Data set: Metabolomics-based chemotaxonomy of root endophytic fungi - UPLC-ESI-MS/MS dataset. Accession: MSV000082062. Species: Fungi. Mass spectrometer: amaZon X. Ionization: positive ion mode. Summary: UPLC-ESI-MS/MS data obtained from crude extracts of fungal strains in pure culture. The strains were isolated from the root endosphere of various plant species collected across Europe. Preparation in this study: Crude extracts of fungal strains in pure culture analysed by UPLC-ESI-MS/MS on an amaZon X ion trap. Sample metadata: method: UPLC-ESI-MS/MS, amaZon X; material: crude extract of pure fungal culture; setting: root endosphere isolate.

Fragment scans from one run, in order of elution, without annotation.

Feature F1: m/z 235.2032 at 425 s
163.120	25
165.025	42
187.124	22
189.135	38
191.102	100
205.042	21
207.100	77
215.124	26
217.145	51
220.037	44

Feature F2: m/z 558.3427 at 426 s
475.210	31
513.157	33
522.105	32
523.105	46
527.229	33
537.555	31
539.171	100
540.251	56
541.133	95
542.199	53

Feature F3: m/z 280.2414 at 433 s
120.015	5
148.070	8
153.074	8
154.013	7
180.055	100
181.042	7
182.042	15
230.181	5
249.036	14
262.091	9

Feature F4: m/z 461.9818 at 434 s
215.154	11
408.224	36
409.234	14
424.242	19
426.230	69
427.247	19
442.211	60
443.190	29
444.224	100
445.273	27

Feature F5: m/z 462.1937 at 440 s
196.161	10
359.104	8
408.273	6
424.267	7
426.222	20
427.245	6
442.224	15
443.273	8
444.242	100
445.259	27

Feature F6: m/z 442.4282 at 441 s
214.111	16
257.117	14
352.164	22
405.240	21
406.170	29
407.265	13
423.263	100
424.199	86
425.229	51
426.245	12

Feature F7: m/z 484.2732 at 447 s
194.037	6
255.134	15
422.233	15
448.205	26
450.184	6
464.210	10
465.213	22
466.215	100
467.190	43
468.143	6

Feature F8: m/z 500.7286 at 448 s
283.088	22
420.019	47
428.165	40
464.181	29
466.240	19
473.044	19
481.218	41
482.165	100
483.176	62
484.212	57

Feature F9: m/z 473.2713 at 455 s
277.116	6
311.230	5
329.172	13
330.176	5
347.174	100
348.210	27
375.119	9
454.176	15
455.213	16
456.188	18

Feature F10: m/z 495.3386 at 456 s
317.080	26
387.153	100
388.166	25
458.234	17
459.251	13
460.282	14
476.190	34
477.173	32
478.199	24
479.164	12

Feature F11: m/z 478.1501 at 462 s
408.244	18
414.222	15
424.231	22
426.213	13
440.221	14
442.236	37
458.204	24
459.247	16
460.214	100
461.178	28

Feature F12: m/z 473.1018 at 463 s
348.198	20
375.158	17
402.013	16
435.201	28
437.222	31
438.284	18
453.209	100
454.236	66
455.237	75
456.185	35

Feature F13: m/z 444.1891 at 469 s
214.086	14
390.225	16
398.211	67
399.206	19
408.213	59
409.264	19
424.212	58
425.283	39
426.228	100
427.234	27

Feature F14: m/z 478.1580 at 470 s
214.124	11
398.188	12
424.202	21
440.245	18
442.239	36
443.197	13
458.193	46
459.218	32
460.228	100
461.191	33

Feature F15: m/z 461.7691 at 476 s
257.167	24
408.250	18
418.240	14
424.253	31
425.259	15
426.271	43
442.216	58
443.214	19
444.238	100
445.225	26

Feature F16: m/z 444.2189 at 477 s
257.164	17
354.177	20
390.201	16
398.206	53
408.225	77
409.216	20
424.229	29
425.250	16
426.225	100
427.212	24

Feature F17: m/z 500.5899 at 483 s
208.067	40
278.060	22
315.105	63
373.121	100
374.134	19
454.189	21
456.293	17
481.248	27
482.238	86
483.190	35

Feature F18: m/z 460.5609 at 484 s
257.121	46
408.243	19
418.241	50
424.196	39
425.273	18
426.282	19
441.265	26
442.208	100
443.197	28
444.225	63

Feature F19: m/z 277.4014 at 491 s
145.127	36
159.119	27
187.104	86
188.106	10
213.158	10
231.127	100
232.148	14
241.192	10
259.117	67
260.086	15

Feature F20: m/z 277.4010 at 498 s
145.117	39
159.089	26
187.101	86
188.079	8
205.139	13
213.127	12
231.171	100
232.150	9
241.135	8
259.109	68

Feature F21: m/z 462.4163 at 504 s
408.223	7
426.248	21
427.247	8
444.230	100
445.217	24
446.217	4

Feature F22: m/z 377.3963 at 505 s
105.101	4
119.109	5
161.132	50
162.140	6
189.113	14
215.112	5
261.119	100
262.139	14

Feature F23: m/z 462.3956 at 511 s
214.107	12
408.241	20
410.257	10
426.227	57
427.258	18
428.251	24
442.232	23
443.237	21
444.203	100
445.176	22

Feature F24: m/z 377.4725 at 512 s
161.162	46
189.024	17
241.114	15
251.160	9
257.192	13
261.134	100
265.151	9
322.135	9
358.359	11
359.171	23

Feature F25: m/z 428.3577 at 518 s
161.164	23
168.115	78
233.166	12
261.112	29
262.154	10
392.248	13
400.250	9
409.258	13
410.232	100
411.273	18

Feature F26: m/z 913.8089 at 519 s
437.210	7
450.212	100
451.207	23
468.206	63
469.189	12

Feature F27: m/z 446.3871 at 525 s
356.200	9
392.222	11
410.240	100
411.264	30
428.218	98
429.211	22

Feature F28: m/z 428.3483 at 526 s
214.077	9
215.159	5
356.199	11
382.240	7
392.207	34
393.216	4
409.219	10
410.229	100
411.187	23

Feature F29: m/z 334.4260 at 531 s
220.191	8
241.237	4
243.135	25
244.154	11
261.130	5
285.152	6
298.176	8
303.171	4
316.206	100
317.215	23

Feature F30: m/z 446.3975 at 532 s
170.095	7
214.097	9
233.195	13
392.216	27
393.252	8
410.242	50
411.268	18
427.279	11
428.255	100
429.236	21

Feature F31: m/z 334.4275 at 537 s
220.145	10
241.172	6
243.127	21
244.160	11
261.198	5
285.152	7
298.136	5
316.206	100
317.170	7

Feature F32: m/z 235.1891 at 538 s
149.062	11
161.137	22
163.156	14
173.068	17
175.094	22
176.107	12
189.091	100
191.051	51
193.122	18
217.042	60

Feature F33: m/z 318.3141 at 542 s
145.053	11
244.119	9
260.241	8
270.335	8
282.281	72
283.274	18
285.232	9
298.240	9
300.307	100
301.225	29

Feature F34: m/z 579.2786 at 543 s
301.110	100
302.135	16
335.229	11
498.099	12
543.281	15
560.094	16
561.005	12
561.307	21
562.104	15
563.249	25

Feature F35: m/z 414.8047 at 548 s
200.094	35
276.120	100
278.116	38
300.173	21
342.168	44
378.249	38
380.241	23
396.197	86
397.192	24
398.191	53

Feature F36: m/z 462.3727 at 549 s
214.073	14
354.187	6
390.218	6
408.256	16
426.239	33
427.171	9
443.286	8
444.222	100
445.219	20
446.242	7

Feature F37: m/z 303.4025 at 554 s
161.130	14
207.093	13
215.182	27
225.123	14
239.161	18
243.165	100
257.182	25
259.139	15
261.146	99
285.156	49

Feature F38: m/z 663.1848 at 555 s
299.227	30
300.155	4
343.155	100
344.148	25

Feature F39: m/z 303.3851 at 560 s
161.060	15
173.120	10
215.194	31
225.210	10
243.145	100
257.167	38
259.135	26
261.133	91
285.158	57
286.158	10

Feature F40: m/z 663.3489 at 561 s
299.175	18
343.147	100
344.159	19

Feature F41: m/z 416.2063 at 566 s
261.169	14
302.194	29
326.162	7
344.152	11
356.231	10
374.279	9
380.269	60
381.263	15
398.248	100
399.258	25

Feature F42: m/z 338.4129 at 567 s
121.147	11
169.025	18
187.200	35
215.167	65
259.179	23
297.236	13
303.143	29
321.110	100
322.124	15
322.714	13

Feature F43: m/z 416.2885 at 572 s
261.172	10
302.207	22
326.215	11
344.194	12
374.303	11
380.247	56
381.227	15
396.297	8
398.245	100
399.227	26

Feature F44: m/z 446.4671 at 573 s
196.118	11
356.221	8
410.232	33
411.262	10
412.255	5
427.275	7
428.261	100
429.249	27

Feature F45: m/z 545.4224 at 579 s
429.033	25
459.054	17
470.039	33
471.049	100
472.076	22
487.062	23
502.052	66
503.071	27
527.140	41
528.195	21

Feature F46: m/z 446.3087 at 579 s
194.093	5
196.173	6
214.083	4
410.263	18
411.255	7
426.292	22
427.284	10
428.234	100
429.231	25

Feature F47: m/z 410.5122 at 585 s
214.063	17
215.159	14
392.241	100
393.207	29
394.157	5

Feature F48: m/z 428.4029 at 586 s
214.116	11
215.155	12
233.167	14
356.221	34
366.247	15
384.224	38
392.234	20
400.262	20
410.209	100
411.205	24

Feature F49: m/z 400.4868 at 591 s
170.134	11
340.201	8
364.243	12
382.204	100
383.209	24

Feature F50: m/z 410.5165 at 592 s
199.182	6
214.078	21
215.150	13
340.194	10
368.202	34
374.259	5
382.242	10
391.205	9
392.245	100
393.237	27

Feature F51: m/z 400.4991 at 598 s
170.079	13
296.266	5
340.194	10
364.217	11
382.204	100
383.216	23

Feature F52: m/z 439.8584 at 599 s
222.087	6
227.073	6
257.162	6
420.256	15
421.204	5
422.201	100
423.198	24

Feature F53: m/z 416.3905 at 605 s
200.040	8
302.207	8
344.237	9
374.238	9
380.256	28
381.285	7
396.241	16
397.244	11
398.231	100
399.259	18

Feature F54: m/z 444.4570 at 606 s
325.161	15
332.225	11
343.175	11
408.230	19
410.240	14
424.264	16
425.262	13
426.226	99
427.253	38
428.267	100

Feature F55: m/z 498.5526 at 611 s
236.156	10
466.212	7
468.111	16
471.055	20
479.227	12
480.332	100
481.281	38
482.210	14
485.018	33
486.021	17

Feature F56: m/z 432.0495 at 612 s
196.103	10
380.164	9
394.298	24
396.274	15
398.171	35
399.170	9
412.268	94
413.274	26
414.231	100
415.257	30

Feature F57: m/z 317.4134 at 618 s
215.181	27
221.118	8
225.138	16
239.174	35
243.155	100
244.156	19
257.160	27
285.151	32
299.144	15
303.123	11

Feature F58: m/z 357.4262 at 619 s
214.035	11
325.137	100
326.122	23

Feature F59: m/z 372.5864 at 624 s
265.161	8
282.273	39
283.234	11
300.241	100
301.315	20
336.343	9
354.365	32
355.352	9

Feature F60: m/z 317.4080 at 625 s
215.187	43
225.122	28
229.190	25
239.186	55
240.200	23
243.147	100
244.106	31
257.106	50
285.119	60
299.156	58

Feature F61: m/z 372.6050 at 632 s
116.111	67
117.137	6
282.323	47
283.205	21
300.260	100
301.180	5
336.361	10
353.224	14
354.290	43
355.300	13

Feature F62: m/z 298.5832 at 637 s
135.115	12
147.053	4
169.083	5
233.084	8
261.210	15
268.315	42
271.210	13
279.170	100
279.323	19

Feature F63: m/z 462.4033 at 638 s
214.097	17
215.210	15
356.207	35
382.230	14
392.206	11
410.247	100
411.228	26
426.258	14
428.260	44
444.230	38

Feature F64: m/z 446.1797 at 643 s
215.163	4
356.231	5
372.174	5
392.272	4
410.259	21
411.236	6
426.224	14
427.293	5
428.250	100
429.255	27

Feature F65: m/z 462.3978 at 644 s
261.109	13
356.165	18
357.212	9
410.247	52
411.214	13
426.234	16
428.237	20
443.213	9
444.222	100
445.248	30

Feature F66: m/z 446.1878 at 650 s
214.097	18
358.295	8
386.221	9
410.230	51
411.231	14
416.231	11
426.300	30
427.297	10
428.248	100
429.232	31

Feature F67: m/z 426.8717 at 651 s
214.103	5
325.133	100
326.160	17
356.175	7
408.206	8
410.214	10

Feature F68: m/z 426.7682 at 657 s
214.071	9
215.167	6
233.181	21
325.156	100
326.125	15
356.178	18
392.245	8
408.234	34
409.269	11
410.248	43

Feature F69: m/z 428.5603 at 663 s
214.060	23
215.210	13
233.152	26
326.133	24
356.167	37
394.226	13
400.221	14
410.205	100
411.232	45
412.266	73

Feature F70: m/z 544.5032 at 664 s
377.335	63
456.149	67
474.068	63
481.112	100
499.128	61
502.121	46
509.300	56
522.784	31
527.118	47
529.293	43

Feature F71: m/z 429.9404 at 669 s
311.311	100
312.321	21
338.160	5
356.192	7
394.233	4
410.235	15
411.238	5
412.274	18
413.262	5

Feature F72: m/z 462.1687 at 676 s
155.159	13
253.136	9
308.334	11
398.226	16
416.242	19
426.237	31
442.207	35
443.233	10
444.226	100
445.214	31

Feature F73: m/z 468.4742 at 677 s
207.062	6
208.079	8
283.129	10
357.140	8
396.180	25
432.251	6
438.165	7
450.259	37
451.285	100
452.319	22

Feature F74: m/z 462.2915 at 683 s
299.117	8
402.216	9
412.255	39
413.242	12
416.307	10
426.230	24
430.288	40
442.320	8
444.195	100
445.206	18

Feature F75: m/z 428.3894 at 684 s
161.135	15
168.131	40
194.094	23
261.118	13
325.153	12
356.194	13
382.250	16
392.238	30
410.244	100
411.245	19

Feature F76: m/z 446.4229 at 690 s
161.113	63
186.112	22
189.090	17
243.158	50
244.140	11
261.159	100
262.102	18
410.198	9
428.206	92
429.208	17

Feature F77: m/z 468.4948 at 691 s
207.048	91
208.044	100
297.129	44
396.152	37
397.153	18
398.235	65
399.157	27
423.203	12
450.238	53
451.299	18

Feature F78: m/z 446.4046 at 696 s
161.165	7
243.140	7
261.122	13
400.241	7
410.229	11
411.184	4
428.238	100
429.224	27

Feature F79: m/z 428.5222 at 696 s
161.141	11
168.107	43
194.113	26
261.170	32
372.186	16
382.244	21
392.234	23
410.237	100
411.211	19
412.271	39

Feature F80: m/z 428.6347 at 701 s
126.085	8
168.107	39
194.124	25
261.134	13
356.222	9
382.289	14
392.247	23
410.240	100
411.241	21
412.252	37

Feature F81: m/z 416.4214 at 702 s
344.209	4
380.197	8
383.148	17
384.141	4
398.227	100
399.206	26

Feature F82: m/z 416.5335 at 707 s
344.167	8
380.262	10
383.132	11
398.244	100
399.242	21

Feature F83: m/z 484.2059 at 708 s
283.135	11
325.155	100
326.134	21
338.240	6
357.121	28
369.148	6
440.217	20
464.694	5
465.297	40
466.272	13

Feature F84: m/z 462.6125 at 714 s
410.309	8
411.260	4
428.256	100
429.234	29
444.207	19
445.284	5

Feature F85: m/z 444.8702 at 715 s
184.068	6
261.168	10
382.307	5
392.247	12
408.253	6
410.257	90
411.259	25
426.235	63
427.288	19
428.217	100

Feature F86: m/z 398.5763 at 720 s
156.122	6
168.110	12
200.064	33
213.158	8
217.186	8
355.188	19
357.275	9
370.262	18
380.257	100
381.239	26

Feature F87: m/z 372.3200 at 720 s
156.139	21
173.117	5
182.094	14
191.221	5
200.058	5
210.109	29
344.270	8
354.236	100
355.223	17

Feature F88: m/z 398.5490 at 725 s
168.106	7
200.069	25
213.151	7
217.191	8
225.115	7
355.185	12
357.276	9
370.265	13
380.227	100
381.239	21

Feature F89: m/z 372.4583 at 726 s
156.105	13
182.112	17
191.190	5
344.276	20
354.193	100
355.232	20

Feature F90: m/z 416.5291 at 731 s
344.178	5
380.258	12
381.291	4
398.191	100
399.233	24

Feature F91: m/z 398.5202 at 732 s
168.117	9
200.067	20
203.168	6
214.090	34
217.142	6
341.167	5
370.226	19
371.230	6
380.224	100
381.200	30

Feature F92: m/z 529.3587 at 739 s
341.064	21
411.155	11
412.102	16
439.140	13
455.172	14
458.129	100
459.115	27
482.181	11
483.163	97
484.116	24

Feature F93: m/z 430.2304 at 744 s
214.098	5
358.232	11
394.275	14
395.269	4
412.262	100
413.282	26

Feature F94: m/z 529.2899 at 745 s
341.021	16
412.119	22
439.198	10
455.139	11
458.150	100
459.156	23
481.133	11
482.113	11
483.151	100
484.193	36

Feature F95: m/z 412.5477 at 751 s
170.113	8
182.151	10
214.113	32
217.166	6
324.109	7
355.204	14
371.269	8
384.270	15
394.243	100
395.258	27

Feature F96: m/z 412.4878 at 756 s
170.157	8
182.184	12
214.097	36
215.097	6
231.136	6
324.188	7
355.205	15
384.313	19
394.275	100
395.226	23

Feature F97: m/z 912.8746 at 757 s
483.215	12
501.181	16
679.250	15
823.358	11
841.413	100
842.380	43
869.432	34
870.395	18
894.418	31
895.416	23

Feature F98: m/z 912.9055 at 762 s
483.195	12
697.245	12
839.470	12
841.404	100
842.369	47
868.440	11
869.431	38
870.408	17
894.418	31
895.420	17

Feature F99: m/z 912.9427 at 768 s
483.159	12
501.211	11
679.300	12
823.381	11
841.427	100
842.375	55
869.387	43
870.443	18
894.433	32
895.407	19

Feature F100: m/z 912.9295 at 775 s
679.251	10
697.267	12
840.501	8
841.375	100
842.379	40
868.442	13
869.431	39
870.445	22
894.455	34
895.419	15

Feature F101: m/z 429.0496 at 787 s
161.118	6
168.117	42
194.111	35
261.099	12
382.259	16
392.247	17
394.275	19
410.255	73
411.280	17
412.260	100

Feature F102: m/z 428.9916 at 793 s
168.108	7
194.114	4
358.254	4
394.259	17
410.310	13
412.252	100

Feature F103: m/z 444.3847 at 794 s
161.137	10
259.218	6
261.157	25
311.088	5
314.137	7
316.204	9
329.163	7
342.226	13
360.175	100
361.177	23

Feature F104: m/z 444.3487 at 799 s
161.152	8
261.141	22
314.196	7
316.197	9
342.144	10
360.196	100
361.188	19
424.382	6
425.278	6
426.220	20

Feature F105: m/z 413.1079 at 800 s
170.143	10
182.132	9
213.176	7
214.083	29
355.216	8
384.283	19
393.353	20
394.275	100
395.261	73
396.260	18

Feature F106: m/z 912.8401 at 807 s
483.144	10
484.189	9
501.165	10
679.227	14
841.390	100
842.375	46
869.422	32
870.350	17
894.397	26
895.400	10

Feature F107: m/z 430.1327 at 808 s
358.229	5
394.248	11
410.301	4
412.257	100
413.252	28

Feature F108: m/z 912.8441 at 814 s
484.176	15
501.171	11
697.263	14
841.417	100
842.402	53
868.462	12
869.434	39
870.413	21
894.402	29
895.390	17

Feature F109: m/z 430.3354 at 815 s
394.272	11
395.280	5
412.261	100
413.250	27

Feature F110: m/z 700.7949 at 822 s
450.217	92
475.271	25
521.349	23
522.411	19
529.293	23
666.393	18
681.501	24
682.388	65
683.448	100
684.383	33

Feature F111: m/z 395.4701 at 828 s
251.186	27
268.185	23
269.191	48
293.236	35
307.269	20
311.209	100
325.206	15
376.313	20
377.287	95
378.315	20

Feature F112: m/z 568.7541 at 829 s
261.097	5
275.199	4
283.234	5
327.229	9
371.210	19
549.465	18
550.253	10
551.359	100
552.407	26
553.414	16

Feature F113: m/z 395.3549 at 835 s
251.162	20
269.192	30
293.201	30
307.222	17
311.233	70
325.223	20
335.237	12
376.239	18
377.272	100
378.279	27

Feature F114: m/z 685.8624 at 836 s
319.224	100
333.212	89
375.248	91
376.248	27
389.185	96
631.402	41
649.401	41
666.503	28
667.373	26
668.487	56

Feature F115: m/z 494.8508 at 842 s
242.261	46
268.313	27
283.185	66
298.317	74
299.366	31
475.272	22
476.329	26
477.299	100
478.338	28
479.293	42

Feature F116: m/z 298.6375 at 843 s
223.116	66
225.091	43
235.084	41
239.022	45
241.116	58
263.085	58
268.242	62
279.139	100
279.796	47
280.247	54

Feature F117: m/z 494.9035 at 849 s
270.318	100
271.289	14
283.150	58
449.268	20
453.279	18
475.280	13
476.290	18
477.311	56
478.981	11
479.299	41

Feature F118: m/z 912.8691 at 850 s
483.221	10
484.216	9
501.159	12
679.228	17
841.420	100
842.357	44
869.419	40
870.387	17
894.409	30
895.427	13
